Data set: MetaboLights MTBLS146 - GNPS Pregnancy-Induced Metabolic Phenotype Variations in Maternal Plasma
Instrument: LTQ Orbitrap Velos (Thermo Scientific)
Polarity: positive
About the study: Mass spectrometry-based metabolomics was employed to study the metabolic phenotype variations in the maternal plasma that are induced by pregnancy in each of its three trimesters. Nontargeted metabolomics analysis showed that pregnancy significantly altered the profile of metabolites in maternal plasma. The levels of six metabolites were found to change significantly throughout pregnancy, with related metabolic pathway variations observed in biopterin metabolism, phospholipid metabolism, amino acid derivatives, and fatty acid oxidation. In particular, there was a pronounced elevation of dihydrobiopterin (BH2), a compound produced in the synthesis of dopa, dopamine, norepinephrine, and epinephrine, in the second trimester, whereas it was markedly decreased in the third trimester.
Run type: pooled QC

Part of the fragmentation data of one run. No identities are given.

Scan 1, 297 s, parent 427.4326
m/z	Height
338.8926	4
339.7608	100
395.4453	89
396.1171	35
413.4495	9

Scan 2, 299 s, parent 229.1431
m/z	Height
83.0854	4
88.0963	3
111.0744	5
129.0548	35
141.1342	3
142.0972	10
147.0477	37
193.1064	13
211.1071	100

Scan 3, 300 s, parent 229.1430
m/z	Height
83.1116	4
88.1181	5
111.0906	5
129.1106	28
141.1095	4
142.1367	10
147.0880	35
193.1483	10
211.1327	100

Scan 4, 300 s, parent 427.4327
m/z	Height
339.7139	100
395.4439	81
396.1245	34
413.4254	9

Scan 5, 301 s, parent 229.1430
m/z	Height
88.1025	5
111.0972	6
129.0684	34
141.0858	5
142.1109	8
147.0555	41
193.1166	11
211.1053	100
211.7791	3

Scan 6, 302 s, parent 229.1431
m/z	Height
111.1396	6
129.1290	33
142.1403	9
147.0991	42
193.1444	13
211.1591	100

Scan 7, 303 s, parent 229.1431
m/z	Height
83.1193	5
88.1019	3
111.0870	7
129.0824	35
141.0772	4
142.0977	9
147.0895	40
193.1573	14
211.1447	100

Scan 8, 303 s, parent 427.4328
m/z	Height
340.1273	98
396.1313	100
413.4208	33

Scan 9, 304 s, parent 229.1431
m/z	Height
83.1201	5
111.1160	7
129.0721	33
141.1278	4
142.1360	8
147.0909	41
193.1398	13
197.0284	3
211.1294	100

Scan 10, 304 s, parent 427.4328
m/z	Height
339.6943	100
395.4445	86
396.1134	33
413.4168	9

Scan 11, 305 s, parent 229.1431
m/z	Height
111.0879	6
129.1041	33
141.1019	4
142.1109	7
147.0630	39
193.1195	13
211.1497	100

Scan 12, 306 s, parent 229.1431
m/z	Height
111.1184	6
129.1227	35
141.1355	4
142.1260	7
147.0804	40
193.1408	13
211.1528	100

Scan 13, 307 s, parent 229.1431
m/z	Height
83.1057	4
111.0981	5
129.1202	30
141.1205	4
142.1320	7
147.0963	38
193.1625	10
211.1525	100

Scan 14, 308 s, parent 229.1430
m/z	Height
83.1042	4
88.1200	3
111.0840	7
129.0618	36
141.1188	6
142.1003	8
147.0580	41
183.0274	3
193.0877	12
196.9699	3
211.0977	100

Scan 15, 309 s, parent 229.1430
m/z	Height
88.1049	3
111.0676	6
129.0962	30
141.0870	4
142.1098	7
147.0884	37
193.1463	11
211.1623	100

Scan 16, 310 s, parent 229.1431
m/z	Height
83.1147	5
88.0624	4
111.0547	6
129.0819	32
141.1021	4
142.1093	7
147.0992	40
193.1094	12
211.1111	100
211.8115	3

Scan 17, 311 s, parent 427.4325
m/z	Height
394.9327	11
395.7556	100
413.4256	5

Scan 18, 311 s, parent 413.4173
m/z	Height
170.9668	8
188.9401	8
283.0326	5
301.2702	100
302.3103	16
325.4057	5
337.2288	5
367.2885	8
368.1046	8
369.2123	9
370.2318	5
381.3533	13
395.4152	17

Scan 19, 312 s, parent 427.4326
m/z	Height
339.7218	100
395.3666	65
396.0331	55
413.4150	9

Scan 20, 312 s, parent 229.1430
m/z	Height
83.0971	4
88.0964	5
111.0611	6
129.0527	33
141.0684	4
142.1050	7
147.0728	39
193.0895	14
197.0950	3
211.0952	100

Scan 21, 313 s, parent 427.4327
m/z	Height
339.7091	100
395.4318	86
396.1141	33
413.4093	9

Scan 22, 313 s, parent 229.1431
m/z	Height
83.1179	5
111.0893	6
129.0543	34
141.0874	4
142.1098	6
147.0598	37
193.0623	13
196.9884	3
211.1169	100

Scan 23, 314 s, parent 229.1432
m/z	Height
83.1021	4
111.0686	6
129.0752	31
141.0892	3
142.1042	7
147.0837	37
193.0911	11
211.0991	100

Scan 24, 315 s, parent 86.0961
m/z	Height
57.0457	30
58.1378	11
67.1160	11
68.1992	4
69.1054	100

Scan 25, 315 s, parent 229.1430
m/z	Height
88.1009	4
111.0818	6
129.0673	30
141.0868	4
142.1476	6
147.1111	40
193.1255	11
197.0528	3
211.1221	100

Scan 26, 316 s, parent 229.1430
m/z	Height
88.1153	3
111.0581	6
129.0877	34
142.1480	5
147.1146	39
193.1338	13
211.1397	100

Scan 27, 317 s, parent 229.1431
m/z	Height
83.0799	4
88.0952	4
111.0642	6
129.0527	33
141.0926	4
142.1173	5
147.0452	35
193.0986	12
211.0910	100

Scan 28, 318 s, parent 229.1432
m/z	Height
129.1033	32
141.1215	4
142.1322	6
147.1190	40
193.1618	12
197.1233	3
211.1624	100

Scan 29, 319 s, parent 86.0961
m/z	Height
56.9859	36
58.0875	11
67.1287	16
68.2684	6
69.1165	100

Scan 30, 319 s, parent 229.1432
m/z	Height
88.1161	4
111.0739	6
129.0527	30
141.0933	4
142.0994	6
147.0294	39
193.1002	10
211.1069	100

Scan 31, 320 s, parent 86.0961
m/z	Height
57.0370	34
67.0780	12
68.0468	4
69.0706	100

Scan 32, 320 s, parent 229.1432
m/z	Height
83.0917	4
88.1008	4
111.0736	6
129.0694	31
141.1561	4
142.1122	6
147.0540	39
193.1036	11
211.1201	100

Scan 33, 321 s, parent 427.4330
m/z	Height
338.8856	3
339.7408	100
395.3766	66
396.0364	61
413.4632	8

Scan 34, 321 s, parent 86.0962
m/z	Height
57.0863	25
58.1296	12
67.1514	9
68.1074	4
69.1536	100

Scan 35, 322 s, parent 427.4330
m/z	Height
338.9429	5
339.7009	100
357.4093	7
395.3034	75
395.9537	72
413.3576	9

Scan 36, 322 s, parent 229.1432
m/z	Height
88.1103	4
111.1011	7
129.0813	33
141.0830	4
142.1139	6
147.0573	39
193.1139	12
211.1037	100

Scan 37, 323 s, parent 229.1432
m/z	Height
111.1118	6
129.1060	31
141.1564	4
142.1215	6
147.0978	39
193.1457	11
211.1587	100

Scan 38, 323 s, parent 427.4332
m/z	Height
338.7896	3
339.7374	100
396.1195	31
413.4257	12

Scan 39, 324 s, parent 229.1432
m/z	Height
83.0887	4
88.0992	5
111.0450	6
129.0581	30
141.1064	5
142.0829	6
146.9994	37
193.1022	12
211.0902	100

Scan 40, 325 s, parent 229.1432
m/z	Height
111.1213	5
129.0956	33
141.1400	5
142.1230	5
147.0889	41
193.1282	11
211.1569	100

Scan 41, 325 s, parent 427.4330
m/z	Height
340.0478	100
396.1224	61
413.4554	21

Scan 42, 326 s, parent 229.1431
m/z	Height
88.1103	4
111.1018	7
129.0437	31
141.0979	4
142.1024	5
147.0260	35
193.0867	10
211.1268	100

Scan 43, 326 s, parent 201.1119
m/z	Height
101.1410	5
111.0945	30
129.0981	95
147.0670	7
155.0919	4
156.9886	5
169.0301	6
183.0899	100

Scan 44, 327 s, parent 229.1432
m/z	Height
83.1053	4
88.1207	4
111.0924	6
129.0821	32
141.1237	4
142.1185	5
147.0629	38
193.1160	12
211.1326	100

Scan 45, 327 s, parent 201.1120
m/z	Height
88.1237	3
101.1085	4
111.0882	28
129.0625	93
147.0711	7
155.0037	4
157.0060	7
169.0069	8
183.1164	100

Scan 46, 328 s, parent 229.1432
m/z	Height
83.0798	4
88.1025	4
111.0746	6
129.0345	30
141.0725	4
142.0772	4
147.0408	38
193.1062	13
211.1418	100

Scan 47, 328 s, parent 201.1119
m/z	Height
111.1397	33
129.1260	100
147.0948	8
155.0801	5
157.0340	6
169.0433	7
173.1662	3
183.1249	98

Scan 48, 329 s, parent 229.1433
m/z	Height
83.1029	4
88.0888	4
111.0784	7
129.0545	30
141.0633	4
142.1003	6
147.0390	39
193.0809	11
211.0981	100

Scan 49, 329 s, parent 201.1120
m/z	Height
88.0937	5
101.1376	4
111.0928	30
129.0734	95
147.0668	6
155.0338	4
156.9083	7
165.0830	4
169.0082	7
173.0812	4
183.0699	100

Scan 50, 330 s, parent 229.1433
m/z	Height
101.1209	4
111.0807	6
129.0827	32
141.1602	4
142.1214	5
147.0954	37
193.1654	12
211.1540	100

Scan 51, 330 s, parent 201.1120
m/z	Height
101.0835	4
111.0830	31
129.0495	94
147.0788	7
154.9687	5
156.9688	7
165.0914	3
169.0334	7
183.1029	100

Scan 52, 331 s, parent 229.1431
m/z	Height
83.1133	5
111.0703	7
129.0454	34
141.1185	4
142.1168	4
147.0733	41
183.0626	3
185.0989	3
193.1175	12
197.1290	4
211.1036	100

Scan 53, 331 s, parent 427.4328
m/z	Height
357.4178	10
395.3235	100
395.9482	98
413.4093	11

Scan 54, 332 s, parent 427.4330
m/z	Height
339.6917	100
395.2647	56
396.0041	62
413.4407	10

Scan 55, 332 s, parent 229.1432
m/z	Height
83.1019	4
88.0945	4
111.0711	6
129.0706	34
141.0888	4
142.1708	4
147.0491	38
193.1227	12
211.0881	100

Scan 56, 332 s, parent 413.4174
m/z	Height
171.0639	6
188.9778	5
301.1891	100
302.1645	13
337.2245	8
340.4211	8
367.2489	8
368.0633	4
369.2395	9
370.1693	4
381.3092	13
395.3637	18
396.4362	5
399.1226	3

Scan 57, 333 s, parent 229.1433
m/z	Height
111.1322	5
129.1015	30
141.1496	4
142.1344	5
147.1169	35
193.1452	10
211.1731	100

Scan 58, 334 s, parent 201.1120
m/z	Height
88.1151	3
101.1251	5
111.1183	30
129.0526	92
147.0946	7
154.9853	5
156.9978	7
169.0121	6
173.1403	3
183.0836	100

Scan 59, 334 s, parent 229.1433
m/z	Height
83.0834	5
88.0809	4
111.0691	6
129.0753	32
141.0886	4
142.1884	3
147.0738	39
193.0967	11
211.0887	100

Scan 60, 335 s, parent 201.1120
m/z	Height
88.1081	4
101.0982	5
111.0879	29
129.0710	91
147.0773	7
154.9636	4
157.0198	7
168.9518	7
173.0758	3
183.0679	100

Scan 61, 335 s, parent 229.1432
m/z	Height
83.1167	5
88.0983	3
111.0930	6
129.0959	33
141.0657	5
142.0805	4
147.0896	40
183.0106	3
193.1219	13
211.1118	100

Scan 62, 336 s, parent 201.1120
m/z	Height
101.0992	4
111.1214	30
129.1105	93
147.1176	7
155.0380	5
157.0495	7
169.0834	7
183.1179	100

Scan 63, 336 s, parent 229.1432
m/z	Height
83.0987	4
88.1056	4
101.1154	3
111.0494	6
129.1014	32
141.1013	4
142.1049	4
147.0816	37
193.0993	13
211.1254	100

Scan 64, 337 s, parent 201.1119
m/z	Height
88.1106	5
101.0727	4
111.0813	30
129.0711	100
147.0701	7
155.0232	5
156.9967	7
165.1010	3
169.0132	8
173.0228	4
183.0595	100

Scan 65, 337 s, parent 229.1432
m/z	Height
111.1058	6
129.0807	37
141.1052	5
142.1717	4
147.0593	36
193.1453	12
211.1430	100

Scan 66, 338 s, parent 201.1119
m/z	Height
101.0896	4
111.0855	31
129.1023	99
147.0809	7
155.0172	5
156.9801	7
165.0944	3
169.0225	7
173.0739	3
183.1029	100

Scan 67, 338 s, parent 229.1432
m/z	Height
83.0948	4
88.1184	4
111.0467	6
129.0788	32
141.1436	4
142.1029	5
147.0480	39
193.0602	12
211.1139	100

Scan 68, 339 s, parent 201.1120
m/z	Height
101.0880	4
111.0716	29
129.0527	96
147.0932	7
155.0076	4
156.9644	6
165.1370	4
169.0086	6
173.0434	3
183.0583	100

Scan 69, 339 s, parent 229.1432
m/z	Height
83.1158	5
88.1087	4
111.0755	6
129.0715	31
141.1170	4
142.1219	4
147.0748	40
193.0830	12
211.1074	100
211.7740	3

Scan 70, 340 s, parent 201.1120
m/z	Height
101.1212	5
111.0944	29
129.0725	97
147.1385	7
154.9788	5
157.0016	6
168.9942	7
183.0968	100

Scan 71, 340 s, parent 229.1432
m/z	Height
111.0876	5
129.0915	31
141.1383	4
142.1257	4
147.0774	35
193.1405	11
211.1322	100

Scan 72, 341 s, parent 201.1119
m/z	Height
111.1145	30
129.0878	98
147.1151	6
155.0500	4
157.0322	6
165.1090	3
169.0367	5
173.0883	3
183.1049	100

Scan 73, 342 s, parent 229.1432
m/z	Height
83.0946	4
88.0864	4
111.0666	6
129.0485	29
141.0752	3
142.0836	4
147.0563	38
193.0578	12
211.0767	100

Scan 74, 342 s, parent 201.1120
m/z	Height
88.1096	4
101.0989	4
111.1100	32
129.0692	100
147.1067	7
155.0177	4
156.9956	6
169.0440	6
173.0997	4
183.1246	99
